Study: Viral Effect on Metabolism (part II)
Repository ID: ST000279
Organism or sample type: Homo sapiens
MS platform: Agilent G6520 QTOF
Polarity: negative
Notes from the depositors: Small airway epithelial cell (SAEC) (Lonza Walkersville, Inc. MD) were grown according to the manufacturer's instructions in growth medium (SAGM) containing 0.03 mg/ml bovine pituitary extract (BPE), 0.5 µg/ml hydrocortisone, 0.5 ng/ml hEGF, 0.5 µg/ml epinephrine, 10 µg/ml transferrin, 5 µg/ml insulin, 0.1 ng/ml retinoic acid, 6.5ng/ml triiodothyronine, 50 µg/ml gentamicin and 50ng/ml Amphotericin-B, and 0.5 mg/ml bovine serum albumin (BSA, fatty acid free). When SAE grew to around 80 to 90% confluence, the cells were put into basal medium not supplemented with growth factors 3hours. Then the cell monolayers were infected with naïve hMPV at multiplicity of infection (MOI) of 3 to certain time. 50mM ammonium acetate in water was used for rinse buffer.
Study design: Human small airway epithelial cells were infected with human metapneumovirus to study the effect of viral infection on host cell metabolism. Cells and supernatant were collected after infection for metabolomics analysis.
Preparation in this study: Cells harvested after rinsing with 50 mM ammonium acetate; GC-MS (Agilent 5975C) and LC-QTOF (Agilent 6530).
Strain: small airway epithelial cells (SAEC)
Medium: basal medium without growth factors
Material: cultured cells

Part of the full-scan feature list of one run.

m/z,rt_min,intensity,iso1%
1123.299,10.33,6.8e3,-
861.236,10.33,6.3e3,39
781.232,10.33,5.3e3,-
864.220,10.33,4.5e3,-
908.271,10.33,4.3e3,40
519.153,10.35,5.4e4,20
602.158,10.35,4.2e3,-
683.157,10.36,7.7e3,33
945.219,10.36,4.5e3,37
1145.279,10.36,4.5e3,46
767.142,10.36,4.5e3,-
603.139,10.38,9.3e3,29
863.218,10.40,1.2e4,-
885.198,10.40,6.3e3,45
259.073,10.41,1.5e5,11
388.115,10.41,3.1e4,18
257.054,10.41,1.2e4,-
341.076,10.43,4.5e4,14
423.078,10.43,1.9e4,17
541.136,10.43,1.4e4,-
565.102,10.43,5.3e3,26
907.181,10.43,4.9e3,-
625.117,10.45,1.1e4,24
381.068,10.45,1.0e4,-
505.080,10.45,9.1e3,21
685.140,10.45,8.2e3,31
707.119,10.45,4.2e3,39
449.161,10.46,3.0e4,-
425.062,10.46,6.3e3,21
411.057,10.46,4.4e3,-
299.065,10.48,1.7e4,13
507.062,10.48,9.2e3,24
647.099,10.48,9.1e3,23
589.064,10.48,6.0e3,-
529.042,10.48,5.3e3,-
447.039,10.50,9.0e3,20
753.066,10.50,4.3e3,32
365.037,10.51,1.7e4,14
405.029,10.51,8.0e3,19
450.163,10.51,7.4e3,-
